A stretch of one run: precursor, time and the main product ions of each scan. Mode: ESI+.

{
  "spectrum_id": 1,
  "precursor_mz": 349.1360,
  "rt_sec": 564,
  "mass": [105.034,112.992,123.012,125.018,127.078,132.085,163.071,163.083,169.085,190.169,191.094,193.100,208.097,221.082,222.120,227.122,227.130,228.122,228.130,246.156,249.081,251.090,261.112,273.040,279.153,289.157,292.175,292.202,302.161,303.120,309.139,309.195,314.285,314.297,331.239,332.292],
  "I": [11,9,6,6,10,9,8,7,14,7,12,8,17,24,7,38,100,7,21,14,12,13,7,8,9,6,7,8,6,7,6,7,13,14,9,7]
}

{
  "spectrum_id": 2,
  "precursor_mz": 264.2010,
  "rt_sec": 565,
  "mass": [77.039,93.070,109.105,112.078,136.117,140.106,142.127,151.108,182.158,208.176,222.124,234.186,235.147,236.150,246.221,249.062,249.077,250.060,264.202],
  "I": [15,19,25,12,14,29,15,12,14,15,27,14,13,12,22,100,25,12,15]
}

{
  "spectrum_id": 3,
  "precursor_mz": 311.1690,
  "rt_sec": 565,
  "mass": [92.058,123.055,135.083,137.063,139.072,144.108,158.021,159.067,163.117,177.135,182.121,196.092,199.073,203.052,205.103,206.231,208.125,212.149,213.097,226.155,239.142,242.160,246.093,251.140,251.151,252.153,253.156,254.139,255.037,265.198,266.133,270.230,271.218,271.245,282.147,294.198],
  "I": [20,24,44,20,20,33,21,28,21,100,21,68,27,27,35,30,22,21,23,24,26,22,52,29,79,23,22,21,25,33,33,22,49,30,26,24]
}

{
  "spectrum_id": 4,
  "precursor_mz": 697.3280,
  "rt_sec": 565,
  "mass": [110.035,210.090,211.087,249.148,293.102,301.141,310.138,311.151,359.201,365.134,383.115,385.291,387.234,396.189,409.190,410.193,411.204,429.117,463.862,471.248,482.142,496.292,496.382,499.248,503.369,510.768,512.999,584.730,589.419,598.301,599.363,611.200,644.253,657.298,658.235,680.290],
  "I": [7,100,25,5,5,5,9,6,5,21,7,5,5,5,31,23,11,6,9,6,5,8,5,5,5,5,7,7,7,11,12,5,5,8,5,11]
}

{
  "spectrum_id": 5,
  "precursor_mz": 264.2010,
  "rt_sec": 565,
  "mass": [79.052,81.075,95.085,107.086,109.105,126.091,131.092,135.110,177.090,192.141,194.106,207.039,207.104,209.133,222.131,222.182,223.129,235.135,249.057,249.073,249.148,250.072],
  "I": [18,16,54,22,31,32,19,17,29,18,18,20,52,17,20,17,28,44,33,100,21,34]
}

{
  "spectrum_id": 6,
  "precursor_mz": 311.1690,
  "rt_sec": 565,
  "mass": [81.067,83.064,98.100,128.069,142.076,145.104,145.986,151.111,156.084,159.054,181.054,181.107,195.114,199.051,199.147,206.109,207.119,209.113,223.144,224.137,224.149,227.172,228.133,237.127,249.063,251.135,253.091,259.152,265.084,265.113,266.112,266.170,267.103,270.245,271.163,295.157],
  "I": [43,53,73,37,68,33,43,32,45,42,75,45,37,33,100,40,50,32,33,40,33,83,47,40,33,35,38,35,33,72,35,35,37,88,40,55]
}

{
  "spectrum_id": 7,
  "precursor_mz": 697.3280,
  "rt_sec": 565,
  "mass": [112.106,115.958,125.038,207.149,210.087,309.142,309.211,315.981,346.289,385.227,409.176,409.191,410.192,411.193,411.212,412.189,412.208,478.207,495.925,502.345,521.376,541.850,544.681,549.342,592.368,597.292,599.303,600.775,608.320,613.306,648.804,674.908,680.380,682.035],
  "I": [6,5,5,4,100,7,6,6,4,4,4,9,4,5,9,4,11,4,4,5,4,6,4,5,4,4,8,5,8,4,4,7,4,4]
}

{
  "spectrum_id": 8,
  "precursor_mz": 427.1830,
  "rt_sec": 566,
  "mass": [83.082,99.047,112.112,135.114,143.087,153.028,154.138,187.027,195.111,221.932,222.149,227.112,232.098,233.120,264.133,278.888,284.035,285.147,287.000,289.166,296.971,309.278,309.291,315.116,326.146,327.314,343.213,347.244,369.133,374.231,386.183,387.142,387.206,393.218,398.208,409.180],
  "I": [18,22,22,17,18,17,48,29,54,23,21,100,20,18,18,45,18,22,24,49,20,30,36,26,22,55,24,22,19,25,40,20,22,18,49,19]
}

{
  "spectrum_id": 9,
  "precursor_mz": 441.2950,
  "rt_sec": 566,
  "mass": [83.087,89.066,100.106,100.115,104.108,115.058,121.101,165.098,174.991,175.000,231.178,243.035,258.156,263.204,280.085,293.119,298.196,303.223,309.146,314.104,315.104,335.699,343.198,357.029,359.152,359.860,360.291,363.235,368.234,397.041,400.156,401.110,410.199,421.035,424.285,424.312],
  "I": [32,30,29,29,32,100,30,49,37,33,26,29,32,49,26,84,41,34,53,78,47,42,28,28,33,37,59,37,30,28,30,34,33,54,28,32]
}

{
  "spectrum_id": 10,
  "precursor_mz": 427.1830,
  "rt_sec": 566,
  "mass": [87.043,97.064,130.980,142.155,150.137,160.984,169.100,218.970,229.196,247.214,257.187,260.117,273.203,275.170,279.128,284.032,297.973,303.894,305.217,309.194,309.281,312.117,323.259,337.190,345.142,346.248,358.248,372.161,375.718,381.196,382.409,385.223,387.188,387.346,390.285,410.264],
  "I": [27,29,29,27,27,27,29,27,44,29,27,100,29,71,37,27,32,27,32,31,64,28,37,37,49,29,28,32,27,27,33,28,48,27,65,27]
}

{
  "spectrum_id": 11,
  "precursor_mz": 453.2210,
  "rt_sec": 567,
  "mass": [124.048,138.065,139.070,139.078,237.109,238.116,239.128,247.131,274.231,302.153,327.157,371.168,419.283,436.352],
  "I": [4,100,7,2,37,17,36,3,3,3,2,11,3,2]
}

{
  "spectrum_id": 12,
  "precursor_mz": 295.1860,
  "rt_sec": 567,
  "mass": [69.067,81.071,95.087,109.101,115.057,119.012,120.086,123.114,127.073,135.111,137.131,175.147,178.976,186.127,191.042,197.179,205.195,209.052,209.121,210.094,213.146,216.122,217.036,217.192,220.124,224.114,245.215,245.225,245.235,246.240,254.202,254.247,259.102,267.208,279.235,280.147],
  "I": [25,41,100,46,34,25,25,38,27,55,71,42,34,36,34,40,55,52,43,28,35,28,38,27,48,43,29,67,86,43,29,32,47,71,28,63]
}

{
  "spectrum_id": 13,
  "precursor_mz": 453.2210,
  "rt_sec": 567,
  "mass": [123.045,138.066,139.069,237.108,238.117,239.127,269.197,279.130,306.182,353.194,372.175],
  "I": [3,100,5,24,10,31,2,3,5,4,3]
}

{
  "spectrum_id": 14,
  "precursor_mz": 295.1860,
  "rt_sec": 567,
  "mass": [69.073,81.075,93.067,95.086,97.066,109.107,110.095,120.082,121.098,125.050,129.075,133.096,135.113,136.125,137.132,143.084,149.096,152.070,163.120,163.153,168.079,181.073,185.123,198.138,209.051,209.081,221.111,224.146,236.930,240.188,245.232,262.086,263.096,265.106,267.210,295.184],
  "I": [59,65,35,62,31,53,31,42,84,77,31,30,60,38,30,38,36,35,55,30,30,31,31,100,38,59,69,60,31,38,97,45,49,32,40,68]
}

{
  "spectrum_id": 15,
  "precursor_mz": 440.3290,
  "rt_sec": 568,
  "mass": [83.087,89.062,100.107,111.044,117.102,121.097,128.117,133.088,146.943,177.112,177.125,195.120,196.121,207.092,210.148,213.182,237.079,257.232,261.117,266.129,283.181,283.196,318.152,329.126,354.187,357.149,357.174,358.139,358.155,359.135,359.150,382.190,399.193,399.317,399.807,400.209],
  "I": [8,90,7,6,9,8,8,100,5,13,6,8,6,8,22,14,5,6,7,7,25,6,6,6,10,16,14,21,48,9,13,8,12,6,5,6]
}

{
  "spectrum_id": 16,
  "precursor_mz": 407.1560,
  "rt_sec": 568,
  "mass": [95.088,112.045,163.076,168.033,173.137,210.185,216.113,229.114,229.189,243.087,249.147,255.099,266.144,282.072,296.996,306.836,307.086,308.180,309.099,319.147,321.065,327.142,329.285,333.149,349.136,349.276,351.117,365.137,365.147,365.174,366.132,366.144,367.134,367.149,367.182,367.199],
  "I": [6,13,6,5,5,7,6,5,5,5,8,25,7,6,9,5,9,7,6,8,9,5,7,6,5,9,7,17,7,6,41,100,5,15,7,7]
}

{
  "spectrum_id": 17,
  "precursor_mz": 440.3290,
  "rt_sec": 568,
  "mass": [71.085,85.098,87.047,89.058,91.073,97.102,128.072,131.076,133.086,133.093,133.167,195.118,210.147,210.158,211.150,235.106,252.906,262.231,273.247,276.172,279.085,287.012,289.153,294.283,314.173,314.186,326.282,355.135,357.150,358.124,358.152,359.147,359.168,378.773,399.234,399.265],
  "I": [12,10,12,76,7,10,7,13,48,49,7,7,15,28,8,7,25,7,6,6,19,8,8,12,7,7,7,8,14,6,100,22,8,19,10,7]
}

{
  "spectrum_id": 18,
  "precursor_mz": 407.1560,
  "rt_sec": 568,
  "mass": [98.096,111.086,130.028,131.086,133.102,145.100,155.084,179.140,206.085,238.838,239.097,249.061,249.143,251.163,255.110,259.098,297.020,298.088,319.204,325.137,329.194,334.205,335.137,351.117,351.129,352.130,355.086,365.142,365.178,366.125,366.143,367.152,367.230,369.153,379.172,390.361],
  "I": [14,8,8,8,22,8,9,8,11,9,8,11,8,11,10,9,18,8,9,9,9,9,8,20,30,9,9,18,18,27,100,9,16,11,9,9]
}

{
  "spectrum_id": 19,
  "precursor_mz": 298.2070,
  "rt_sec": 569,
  "mass": [67.057,81.070,85.030,94.031,113.021,113.028,113.103,114.035,124.084,140.921,142.071,147.069,157.183,168.004,168.104,168.109,172.102,189.094,199.146,206.108,211.113,212.137,227.142,238.250,240.152,243.155,248.173,254.102,254.209,267.117,267.123,271.187,280.212,281.131,282.140,284.130],
  "I": [5,6,29,6,100,52,6,13,4,6,4,6,5,12,17,9,9,5,5,4,5,6,6,4,6,7,6,6,6,11,6,5,5,12,11,6]
}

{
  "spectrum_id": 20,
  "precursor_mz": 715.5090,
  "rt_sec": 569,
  "mass": [59.032,59.053,99.087,101.104,103.077,115.076,116.077,117.057,117.088,117.096,118.094,159.089,166.123,173.120,175.137,176.133,176.145,233.172,233.183,255.021,273.210,291.219,320.230,407.206,413.080,429.200,433.326,559.903,566.918,629.268,646.173,675.316,675.332,686.745,699.234,707.555],
  "I": [6,26,8,5,6,9,7,5,87,64,24,6,6,7,100,10,9,19,19,5,8,11,7,5,6,8,5,6,6,7,5,8,6,7,6,7]
}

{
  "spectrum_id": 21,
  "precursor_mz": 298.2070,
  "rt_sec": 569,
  "mass": [67.059,81.072,85.030,85.036,95.971,105.074,107.091,112.042,113.020,113.028,117.080,119.096,123.043,133.103,141.077,150.100,155.095,156.074,168.103,171.118,198.135,210.128,210.143,218.058,219.083,237.111,240.081,252.170,252.182,257.045,257.213,266.118,269.098,273.053,280.203,281.132],
  "I": [9,7,4,5,6,6,4,6,65,100,7,5,5,4,4,4,4,4,5,10,8,6,8,4,6,5,7,5,8,4,8,4,5,5,10,10]
}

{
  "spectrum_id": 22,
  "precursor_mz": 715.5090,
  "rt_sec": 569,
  "mass": [59.050,97.069,99.083,101.095,115.075,117.091,117.098,118.095,155.113,175.120,175.134,180.109,291.215,320.254,349.150,373.217,383.184,413.183,440.337,440.731,445.225,451.205,495.260,532.280,540.290,548.338,569.973,575.895,607.012,633.319,640.855,644.256,644.338,673.903,675.347,707.383],
  "I": [9,10,16,4,29,100,36,4,4,14,78,15,4,4,4,5,4,5,21,4,5,4,7,5,4,4,5,4,4,4,4,5,4,4,17,4]
}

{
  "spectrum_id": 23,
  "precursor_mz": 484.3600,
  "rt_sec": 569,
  "mass": [89.031,89.059,97.027,117.090,133.085,133.095,134.096,169.067,177.115,196.108,196.119,197.115,197.123,203.107,210.104,221.138,248.181,283.182,316.239,318.110,320.259,327.203,328.206,346.248,357.153,360.722,375.203,379.182,382.162,397.817,402.107,410.258,445.218,459.919,467.349,469.231],
  "I": [5,93,9,8,100,15,10,6,48,5,9,7,7,5,8,13,7,30,6,6,6,23,8,7,19,6,5,6,6,7,6,5,8,7,5,6]
}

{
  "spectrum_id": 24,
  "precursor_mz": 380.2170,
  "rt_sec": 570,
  "mass": [81.072,110.107,122.093,136.074,142.936,147.049,147.116,156.032,159.086,159.112,173.061,197.038,246.000,250.094,258.109,264.106,271.157,279.084,280.158,284.162,293.163,293.194,294.095,303.187,304.191,322.105,324.196,324.368,333.220,335.143,339.101,339.163,339.195,340.190,363.218,364.135],
  "I": [21,35,20,32,20,26,23,20,39,45,48,20,20,25,34,24,29,22,20,19,20,20,20,42,36,29,21,31,21,23,23,49,42,100,20,20]
}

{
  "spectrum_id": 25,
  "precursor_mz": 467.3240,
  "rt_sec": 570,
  "mass": [89.055,89.064,109.103,133.085,133.095,142.081,164.931,169.095,177.115,182.117,206.943,218.163,237.119,239.153,258.191,268.308,296.149,315.175,318.117,329.046,344.374,345.084,350.227,354.182,358.195,368.277,385.854,421.130,426.266,426.299,427.171,427.193,428.269,429.247,437.155,459.729],
  "I": [63,53,35,100,42,49,35,39,33,39,42,49,46,67,37,53,49,39,35,37,37,42,40,60,39,42,35,37,35,93,39,44,65,40,40,61]
}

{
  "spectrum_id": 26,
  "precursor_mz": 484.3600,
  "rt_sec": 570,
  "mass": [71.084,71.090,83.088,85.101,87.050,89.061,117.093,131.086,133.087,134.087,134.101,159.072,175.131,177.105,177.115,178.120,184.165,199.133,221.147,223.076,227.186,239.149,240.100,242.157,267.168,283.176,301.181,303.198,323.674,327.200,356.097,358.167,361.326,364.223,408.207,439.254],
  "I": [9,5,4,8,4,99,5,4,100,7,6,6,4,9,15,15,4,4,8,3,4,8,6,11,5,5,5,8,5,6,4,7,5,5,5,4]
}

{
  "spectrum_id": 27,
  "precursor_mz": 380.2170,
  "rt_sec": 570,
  "mass": [88.073,94.066,109.023,122.109,125.096,126.086,136.080,143.951,149.104,152.995,163.097,167.073,170.102,207.139,208.883,219.205,225.119,239.140,240.116,255.184,279.105,281.000,295.038,299.068,299.907,303.138,320.207,324.176,334.250,334.269,337.777,339.190,340.226,341.194,342.311,362.211],
  "I": [34,44,40,55,32,35,42,40,45,34,37,35,48,31,32,32,39,32,100,32,37,52,44,47,32,63,42,32,32,73,34,32,32,35,32,53]
}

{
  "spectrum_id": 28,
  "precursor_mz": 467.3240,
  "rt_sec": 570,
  "mass": [73.067,85.099,89.061,113.104,118.097,133.080,133.090,146.943,153.066,159.152,165.007,170.116,209.136,234.178,269.124,271.251,279.947,283.194,298.230,304.121,326.156,331.273,349.209,357.210,358.158,369.177,387.142,390.227,396.681,411.205,426.104,427.020,427.187,427.215,432.203,449.941],
  "I": [39,30,69,87,45,100,30,39,75,42,34,46,32,72,39,37,31,37,45,32,46,34,51,31,55,35,30,37,31,41,32,32,30,86,39,63]
}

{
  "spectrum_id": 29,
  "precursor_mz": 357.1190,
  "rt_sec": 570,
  "mass": [109.122,122.064,125.057,150.100,159.049,173.062,174.023,174.137,180.098,195.114,206.087,207.140,218.114,223.931,227.084,230.147,231.130,233.960,237.951,244.171,257.047,257.152,260.132,267.988,270.148,276.277,278.179,293.188,307.132,311.123,311.199,316.096,317.190,339.286,340.291,340.315],
  "I": [39,11,12,13,15,23,14,14,11,15,12,12,17,14,11,13,22,13,11,34,20,14,11,11,18,25,11,18,13,12,44,13,100,16,19,14]
}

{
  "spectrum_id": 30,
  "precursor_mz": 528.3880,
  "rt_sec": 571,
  "mass": [85.106,89.057,89.063,117.102,133.087,134.094,141.163,143.095,177.112,190.169,195.135,205.140,221.144,221.157,229.222,265.159,268.276,273.254,283.171,283.183,293.194,300.223,313.146,352.122,371.163,371.222,371.237,394.164,416.193,443.296,479.222,488.282,492.241,493.267,493.282,511.445],
  "I": [4,51,40,6,100,14,16,3,33,4,6,3,4,4,3,3,3,4,5,6,3,4,3,3,8,4,6,3,4,5,4,3,5,5,3,4]
}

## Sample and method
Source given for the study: cover crops
Preparation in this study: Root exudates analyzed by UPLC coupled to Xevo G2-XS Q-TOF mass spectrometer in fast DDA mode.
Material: root exudate
Study: CoverCrop RootExudates LCMS/MS DDA
